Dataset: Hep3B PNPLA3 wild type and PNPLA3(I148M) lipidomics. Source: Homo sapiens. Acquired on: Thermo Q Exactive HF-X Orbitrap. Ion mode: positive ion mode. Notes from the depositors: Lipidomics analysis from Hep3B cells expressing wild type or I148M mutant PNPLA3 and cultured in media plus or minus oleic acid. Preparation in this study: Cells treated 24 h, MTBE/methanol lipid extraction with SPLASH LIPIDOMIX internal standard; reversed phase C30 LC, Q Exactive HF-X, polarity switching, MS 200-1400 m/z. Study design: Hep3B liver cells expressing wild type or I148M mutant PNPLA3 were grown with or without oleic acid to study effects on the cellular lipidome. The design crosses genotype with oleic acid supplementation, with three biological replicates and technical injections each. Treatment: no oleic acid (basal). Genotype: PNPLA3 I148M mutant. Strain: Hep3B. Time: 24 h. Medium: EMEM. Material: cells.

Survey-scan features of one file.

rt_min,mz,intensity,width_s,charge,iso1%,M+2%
20.14,1831.570,2.1e6,5,1,125,105
20.14,940.830,2.1e6,5,1,83,-
20.14,891.954,1.9e6,4,-,-,-
20.14,939.812,1.8e6,11,-,-,-
20.14,916.640,1.8e6,6,-,-,-
20.14,658.509,1.6e6,28,-,-,-
20.14,933.076,1.5e6,5,1,64,-
20.14,1768.537,1.4e6,13,-,-,-
20.14,1785.498,1.4e6,4,-,-,-
20.14,231.447,8.2e5,5,-,-,-
20.14,231.202,7.9e5,5,-,-,-
20.14,231.452,6.9e5,4,-,-,-
20.16,1779.539,6.6e6,3,1,120,104
20.16,625.518,4.0e6,6,1,54,-
20.16,1753.518,3.2e6,4,-,-,-
20.16,1026.848,2.5e6,4,-,-,-
20.16,1761.493,1.6e6,4,-,-,-
20.16,908.778,1.4e6,6,-,-,-
20.16,224.692,1.1e6,5,-,-,-
20.16,224.698,1.1e6,5,-,-,-
20.16,717.613,9.5e5,6,-,-,-
20.17,599.502,5.9e6,4,1,40,-
20.17,895.714,3.8e6,3,-,-,-
20.17,930.810,3.1e6,4,1,53,-
20.17,651.534,2.4e6,8,-,-,-
20.19,855.735,2.9e6,6,-,-,-
20.20,214.388,5.7e6,9,-,-,-
20.20,856.809,3.3e6,4,1,79,-
20.20,1677.492,2.6e6,6,1,111,-
20.23,841.585,4.7e6,6,1,55,-
20.23,212.194,2.9e6,8,-,-,-
20.23,890.812,2.7e6,6,-,-,-
20.23,212.188,2.7e6,7,-,-,-
20.23,302.790,2.4e6,13,-,-,-
20.23,212.445,1.7e6,11,-,-,-
20.25,1658.442,6.1e6,9,1,107,-
20.25,856.045,4.5e6,6,-,-,-
20.25,857.060,2.9e6,6,-,-,-
20.25,205.940,2.3e6,5,-,-,-
20.25,212.439,2.1e6,6,-,-,-
20.25,205.936,2.0e6,6,-,-,-
20.25,805.728,1.9e6,5,-,-,-
20.26,815.896,5.9e6,6,-,-,-
20.26,1632.426,5.0e6,5,1,151,66
20.26,816.887,4.0e6,5,-,-,-
20.26,205.690,2.8e6,8,-,-,-
20.26,302.794,1.5e6,15,-,-,-
20.28,822.871,3.7e6,5,-,-,-
20.28,205.684,2.7e6,8,-,-,-
20.28,790.204,2.5e6,4,-,-,-
20.29,910.785,4.9e6,5,1,83,-
20.31,1606.414,4.1e6,4,1,119,-
20.31,843.684,3.1e6,10,1,73,-
20.31,853.770,2.2e6,9,-,-,-
20.31,817.668,1.8e6,5,-,-,-
20.32,879.784,3.3e6,11,-,-,-
20.32,882.395,2.2e6,10,-,-,-
20.32,495.440,2.2e6,3,-,-,-
20.32,867.272,2.1e6,9,-,-,-
20.32,668.616,2.1e6,25,-,-,-
20.32,570.457,1.8e6,23,-,-,-
20.32,857.759,1.7e6,14,-,-,-
20.32,218.692,1.6e6,5,-,-,-
20.34,860.768,6.8e6,5,1,51,-
20.34,964.831,6.6e6,9,1,79,44
20.34,1755.537,3.0e6,5,1,81,-
20.34,931.815,2.9e6,8,1,55,-
20.34,985.882,2.4e6,24,-,-,-
20.34,1782.556,2.3e6,5,-,-,-
20.34,929.758,2.1e6,4,-,-,-
20.34,883.411,1.3e6,8,-,-,-
20.34,917.833,1.2e6,5,-,-,-
20.35,895.715,4.1e6,10,-,-,-
20.35,1684.458,3.7e6,11,1,115,69
20.35,1729.523,1.9e6,4,-,-,-
20.35,829.715,1.9e6,6,-,-,-
20.35,759.672,1.8e6,20,-,-,-
20.35,628.499,9.7e5,19,-,-,-
20.37,869.699,5.0e6,7,1,62,21
20.37,665.655,3.9e6,283,-,-,-
20.37,1710.475,1.9e6,6,1,146,-
20.37,858.761,1.3e6,6,-,-,-
20.38,1002.848,6.4e6,6,1,76,-
20.38,1667.506,3.7e6,10,1,122,69
20.38,1641.491,3.1e6,5,1,73,55
20.38,903.741,1.5e6,4,-,-,-
20.38,584.472,1.3e6,5,-,-,-
20.38,1616.477,7.9e5,5,-,-,-
20.40,896.719,2.0e6,10,1,72,-
20.40,967.881,2.0e6,20,-,-,-
20.40,666.601,2.0e6,24,-,-,-
20.40,1026.847,1.7e6,6,1,92,-
20.40,1451.068,1.1e6,6,1,91,-
20.40,540.446,9.6e5,9,-,-,-
20.41,921.730,4.7e6,5,1,52,-
20.41,930.810,4.5e6,9,-,-,-
20.41,1757.550,4.3e6,11,1,101,79
20.41,627.534,2.9e6,7,1,64,-
20.41,1783.566,2.5e6,8,1,130,89
20.41,892.953,1.7e6,4,-,-,-
20.41,942.841,1.6e6,4,-,-,-
20.41,990.849,1.3e6,13,1,74,-
20.41,556.441,1.2e6,7,-,-,-
20.43,956.824,3.6e6,5,1,80,-
20.43,718.645,2.2e6,25,-,-,-
20.43,526.431,1.9e6,19,-,-,-
20.43,963.906,1.8e6,25,1,61,-
20.43,313.321,1.7e6,39,-,-,-
20.43,707.606,1.2e6,11,-,-,-
20.43,566.522,9.1e5,4,-,-,-
20.43,644.494,8.8e5,9,-,-,-
20.44,1055.883,2.1e6,4,-,-,-
20.44,944.827,1.8e6,5,-,-,-
20.44,1054.879,1.8e6,4,-,-,-
20.44,617.550,1.3e6,4,-,-,-
20.44,663.639,1.1e6,16,-,-,-
20.46,1719.538,6.7e6,5,1,123,79
20.46,1733.547,6.6e6,14,1,114,73
20.46,1745.551,5.3e6,11,1,113,79
20.46,870.236,1.9e6,7,-,-,-
20.46,910.733,1.8e6,4,-,-,-
20.46,909.729,1.5e6,4,-,-,-
20.46,856.420,1.3e6,5,-,-,-
20.46,871.252,1.2e6,5,-,-,-
20.46,968.882,1.2e6,15,-,-,-
20.46,1699.482,1.2e6,5,-,-,-
20.47,1028.864,5.9e6,6,1,68,-
20.47,1693.521,5.0e6,13,1,91,67
20.47,1712.494,2.4e6,5,1,120,97
20.47,605.548,1.5e6,9,-,-,-
20.47,713.655,9.5e5,14,-,-,-
20.49,883.714,5.8e6,6,1,64,25
20.49,863.886,3.6e6,3,-,-,-
20.49,863.690,3.6e6,3,-,-,-
20.49,863.867,2.6e6,3,-,-,-
20.49,855.428,2.1e6,6,-,-,-
20.49,1796.573,1.8e6,5,-,-,-
20.49,215.692,1.7e6,4,-,-,-
20.49,215.698,1.3e6,4,-,-,-
20.49,863.260,1.1e6,3,-,-,-
20.50,591.534,4.9e6,6,1,39,-
20.50,1686.471,3.4e6,5,1,148,63
20.50,837.679,3.3e6,4,-,-,-
20.50,209.194,1.2e6,5,-,-,-
20.50,209.439,1.1e6,4,-,-,-
20.50,209.445,9.7e5,5,-,-,-
20.50,730.659,9.6e5,15,-,-,-
20.52,857.699,5.4e6,5,1,51,32
20.52,1661.465,5.0e6,4,1,42,-
20.52,1660.458,3.0e6,4,-,-,-
20.52,829.746,3.0e6,6,-,-,-
20.52,843.883,3.0e6,4,-,-,-
20.52,1769.553,2.9e6,4,1,61,-
20.52,955.773,2.0e6,5,-,-,-
20.52,830.733,1.6e6,5,-,-,-
20.52,209.189,1.2e6,5,-,-,-
20.52,496.421,9.9e5,19,-,-,-
20.53,1744.541,3.5e6,4,-,-,-
20.53,1634.446,2.4e6,4,-,-,-
20.55,565.519,6.1e6,4,1,25,-
20.55,916.822,5.4e6,18,-,-,-
20.55,866.778,4.9e6,4,1,35,-
20.55,1603.475,4.1e6,4,1,100,-
20.55,831.683,3.1e6,5,1,50,-
20.55,684.611,2.4e6,10,-,-,-
20.55,700.606,1.6e6,21,-,-,-
20.55,901.857,1.2e6,6,-,-,-
20.55,352.245,8.8e5,14,-,-,-
20.55,716.550,8.3e5,7,-,-,-
20.55,204.098,8.0e5,7,-,-,-
20.56,905.757,4.3e6,6,-,-,-
20.56,1771.565,4.2e6,12,1,88,67
20.56,929.757,3.4e6,5,1,73,-
20.56,274.274,2.3e6,87,-,-,-
20.56,729.657,1.9e6,20,-,-,-
20.56,945.732,1.3e6,4,-,-,-
20.56,760.671,1.1e6,14,-,-,-
20.56,717.612,1.0e6,4,-,-,-
20.56,338.341,9.8e5,17,-,-,-
20.56,701.655,9.2e5,9,-,-,-
20.58,983.803,4.3e6,5,1,74,-
20.58,679.566,2.3e6,5,1,44,-
20.58,1797.583,2.2e6,10,1,95,83
20.58,1823.599,1.4e6,6,1,118,-
20.58,909.731,1.1e6,4,-,-,-
20.58,1809.581,8.3e5,5,1,127,-
20.59,973.761,6.4e6,5,1,73,40
20.59,1008.856,6.0e6,5,1,69,-
20.59,1887.629,4.0e6,4,1,104,-
20.59,893.756,3.8e6,5,-,-,-
20.59,935.805,2.4e6,5,-,-,-
20.59,724.604,2.1e6,19,-,-,-
20.59,995.881,1.9e6,4,-,-,-
20.59,703.655,1.1e6,20,-,-,-
20.59,732.550,9.2e5,15,-,-,-
20.59,238.461,7.6e5,4,-,-,-
20.61,665.597,4.1e6,29,-,-,-
20.61,1861.617,3.8e6,4,1,143,86
20.61,663.453,2.7e6,20,1,39,-
20.61,944.291,1.9e6,4,-,-,-
20.61,961.488,1.9e6,4,-,-,-
20.61,944.827,1.3e6,4,-,-,-
20.61,702.536,1.3e6,21,-,-,-
20.61,993.861,1.3e6,5,-,-,-
20.61,964.910,1.0e6,6,-,-,-
20.61,556.441,9.7e5,7,-,-,-
20.62,822.754,6.7e6,5,-,-,-
20.62,947.744,5.5e6,4,1,59,25
20.62,653.550,4.7e6,5,1,61,-
20.62,1835.599,2.3e6,5,1,152,-
20.62,935.116,2.0e6,4,-,-,-
20.62,683.657,1.7e6,22,-,-,-
20.62,419.315,1.4e6,18,-,-,-
20.62,704.629,1.3e6,24,-,-,-
20.62,246.101,9.2e5,18,-,-,-
20.64,927.711,2.0e6,4,-,-,-
20.64,719.573,1.8e6,4,-,-,-
20.64,438.378,1.3e6,18,-,-,-
20.64,707.605,9.0e5,5,-,-,-
20.65,1811.600,5.7e6,5,1,118,86
20.65,923.744,5.5e6,3,-,-,-
20.65,966.849,2.5e6,5,-,-,-
20.65,614.483,1.8e6,22,-,-,-
20.67,958.840,5.5e6,3,1,68,-
20.67,1573.385,4.5e6,4,1,124,-
20.67,512.415,8.4e5,9,-,-,-
20.68,897.731,4.9e6,8,-,-,-
20.68,1767.545,4.0e6,4,-,-,-
20.68,918.845,3.6e6,4,-,-,-
20.68,687.630,2.4e6,23,-,-,-
20.68,225.700,2.0e6,3,-,-,-
20.70,884.440,5.9e6,6,-,-,-
20.70,917.830,4.5e6,6,-,-,-
20.70,885.457,3.5e6,5,-,-,-
20.71,869.262,5.0e6,6,-,-,-
20.71,219.202,3.9e6,4,-,-,-
20.71,219.196,3.5e6,6,-,-,-
20.71,870.250,3.3e6,4,-,-,-
20.71,219.447,2.7e6,5,-,-,-
20.72,214.386,6.2e6,7,-,-,-
20.72,302.791,2.5e6,12,-,-,-
20.72,219.453,2.1e6,4,-,-,-
20.74,851.241,4.5e6,5,-,-,-
20.74,212.698,4.2e6,8,-,-,-
20.74,212.949,3.1e6,5,-,-,-
20.74,212.943,2.9e6,6,-,-,-
20.74,606.551,2.9e6,12,-,-,-
20.75,859.103,4.8e6,5,-,-,-
20.75,1688.500,4.7e6,5,-,-,-
20.75,212.692,4.3e6,7,-,-,-
20.75,844.567,4.2e6,5,-,-,-
20.75,871.715,3.6e6,11,1,60,-
20.75,833.759,3.4e6,8,-,-,-
20.77,906.809,6.2e6,6,1,78,-
20.79,817.888,4.0e6,6,-,-,-
20.79,206.188,2.7e6,6,-,-,-
20.79,832.751,1.8e6,6,-,-,-
20.80,1662.473,5.6e6,5,1,161,-
20.80,206.194,2.5e6,6,-,-,-
20.80,206.445,2.0e6,5,-,-,-
20.82,570.457,2.0e6,11,-,-,-
20.83,845.700,5.7e6,7,1,60,-
20.83,601.519,2.6e6,4,-,-,-
20.83,584.473,1.1e6,21,-,-,-
20.84,909.777,1.2e6,8,-,-,-
20.86,575.503,5.3e6,10,-,-,-
20.86,907.772,5.3e6,9,-,-,-
20.86,1671.537,5.2e6,5,1,98,73
20.86,932.825,3.9e6,4,1,81,-
20.86,1723.567,3.7e6,6,1,127,77
20.86,897.729,3.4e6,5,-,-,-
20.86,888.800,2.8e6,5,1,69,-
20.86,1749.584,2.6e6,9,-,-,-
20.86,666.601,2.1e6,27,-,-,-
20.86,869.265,1.5e6,4,-,-,-
20.86,884.435,1.3e6,4,-,-,-
20.86,993.867,1.0e6,5,-,-,-
20.88,1697.554,4.2e6,10,1,121,67
20.88,1787.600,1.7e6,5,1,137,95
20.88,664.457,1.3e6,21,-,-,-
20.88,1814.621,1.2e6,4,-,-,-
20.89,963.906,1.7e6,20,-,-,-
20.89,1703.511,8.7e5,5,-,-,-
20.90,843.741,5.8e6,5,-,-,-
20.90,862.785,5.2e6,6,1,59,-
20.90,959.801,4.0e6,5,1,57,-
20.90,1645.524,1.5e6,4,1,108,-
20.90,972.859,1.5e6,4,-,-,-
20.90,949.760,1.3e6,5,-,-,-
20.90,1497.355,1.3e6,5,1,139,-
20.90,655.565,1.1e6,4,-,-,-
20.90,669.623,1.0e6,15,-,-,-
20.90,680.479,9.9e5,4,-,-,-
20.90,1056.894,8.8e5,4,-,-,-
20.92,1363.204,4.5e6,4,1,101,65
20.92,933.787,4.4e6,6,1,70,24
20.92,921.787,3.9e6,5,1,84,-
20.92,1004.865,3.7e6,8,1,85,-
20.92,1750.588,2.9e6,10,-,-,-
20.92,958.844,1.7e6,9,-,-,-
20.92,1752.598,1.5e6,7,-,-,-
20.92,945.859,1.2e6,5,-,-,-
20.92,911.804,1.0e6,8,-,-,-
20.92,746.563,9.8e5,18,-,-,-
20.92,848.771,7.9e5,13,-,-,-
20.93,617.550,6.3e6,5,1,49,-
20.93,1775.601,2.6e6,7,1,150,107
20.93,891.717,2.4e6,4,-,-,-
20.93,1801.616,1.8e6,12,1,163,-
20.93,629.550,1.6e6,10,-,-,-
20.93,1827.632,1.3e6,9,1,107,-
20.93,222.700,1.0e6,5,-,-,-
20.93,732.550,1.0e6,14,-,-,-
20.93,222.706,9.2e5,4,-,-,-
20.95,1763.600,5.6e6,5,1,148,101
20.95,911.746,5.3e6,5,1,57,-
20.95,836.769,3.3e6,5,1,52,-
20.95,898.633,2.5e6,5,-,-,-
20.95,883.097,2.4e6,5,-,-,-
20.95,1790.616,2.3e6,5,1,76,-
20.95,884.088,1.6e6,5,-,-,-
20.95,967.879,1.6e6,18,1,50,-
20.97,589.519,1.7e6,7,-,-,-
20.97,512.300,8.6e5,15,-,-,-
20.98,865.705,3.2e6,4,-,-,-
20.98,700.607,1.6e6,17,-,-,-
20.98,976.926,1.5e6,4,-,-,-
20.98,600.468,1.4e6,13,-,-,-
20.98,438.378,1.3e6,31,-,-,-
20.98,1590.418,9.3e5,5,-,-,-
20.98,216.447,9.1e5,5,-,-,-
20.98,302.794,8.1e5,9,-,-,-
20.98,1569.363,7.7e5,8,-,-,-
20.99,563.503,4.8e6,5,1,27,-
20.99,716.633,4.4e6,10,1,52,-
20.99,872.280,3.6e6,5,-,-,-
20.99,857.419,3.5e6,5,-,-,-
20.99,1716.519,3.0e6,4,1,106,66
20.99,1563.401,2.5e6,5,1,90,59
20.99,858.409,2.1e6,5,-,-,-
20.99,873.295,1.9e6,5,-,-,-
20.99,216.196,1.3e6,5,-,-,-
21.01,1691.512,3.3e6,4,-,-,-
21.01,964.909,1.1e6,16,-,-,-
21.01,760.670,9.8e5,4,-,-,-
21.01,231.093,6.9e5,11,-,-,-
21.01,637.623,6.8e5,11,-,-,-
21.02,845.933,1.9e6,4,-,-,-
21.02,1537.386,1.7e6,7,1,110,46
21.02,839.864,1.3e6,4,-,-,-
21.02,846.947,1.2e6,4,-,-,-
21.02,832.719,1.0e6,4,-,-,-
21.02,209.693,7.6e5,4,-,-,-
21.02,218.211,7.1e5,12,-,-,-
21.04,859.715,6.0e6,5,1,58,-
21.04,537.487,2.6e6,5,1,38,-
21.04,729.659,2.0e6,21,-,-,-
21.04,630.618,1.4e6,4,1,63,-
21.04,707.605,1.2e6,19,-,-,-
21.04,204.098,8.3e5,5,-,-,-
21.04,211.133,8.0e5,5,-,-,-
21.04,1011.834,7.0e5,4,-,-,-
21.04,313.143,7.0e5,5,-,-,-
21.05,914.889,1.2e6,4,1,85,-
21.05,908.775,1.0e6,4,-,-,-
21.05,504.041,9.1e5,7,-,-,-
21.05,725.608,7.0e5,6,-,-,-
21.07,985.819,6.0e6,5,1,67,27
21.07,1032.894,2.7e6,5,1,97,39
21.07,1001.792,1.9e6,4,1,52,-
21.07,1036.890,1.5e6,6,1,85,-
21.07,1051.914,1.2e6,17,-,-,-
21.07,922.790,9.1e5,4,-,-,-
21.07,966.851,8.1e5,4,-,-,-
21.08,666.658,1.9e6,29,-,-,-
21.08,419.315,1.7e6,16,-,-,-
21.08,271.151,1.1e6,7,-,-,-
21.08,540.447,1.0e6,16,-,-,-
21.08,234.097,8.5e5,7,-,-,-
21.08,723.511,8.5e5,10,-,-,-
21.08,681.587,7.5e5,7,-,-,-
21.10,968.864,3.6e6,11,1,76,40
21.10,975.777,2.3e6,4,1,61,-
21.10,702.650,2.2e6,253,-,-,-
21.10,684.611,2.2e6,57,-,-,-
21.10,1010.873,1.8e6,5,-,-,-
21.10,730.661,9.9e5,19,-,-,-
21.10,468.389,8.3e5,5,-,-,-
21.10,285.242,5.2e5,9,-,-,-
21.11,986.873,5.0e6,5,1,84,-
21.11,951.776,4.9e6,4,1,66,24
21.11,604.603,1.4e6,4,-,-,-
21.11,995.880,1.2e6,6,-,-,-
21.13,1843.661,5.0e6,4,1,102,79
21.13,922.606,2.3e6,3,-,-,-
21.13,939.198,2.2e6,3,-,-,-
21.13,1822.607,2.1e6,3,-,-,-
21.13,704.630,1.6e6,250,-,-,-
21.13,1841.647,1.5e6,4,1,153,-
21.13,702.536,1.3e6,21,-,-,-
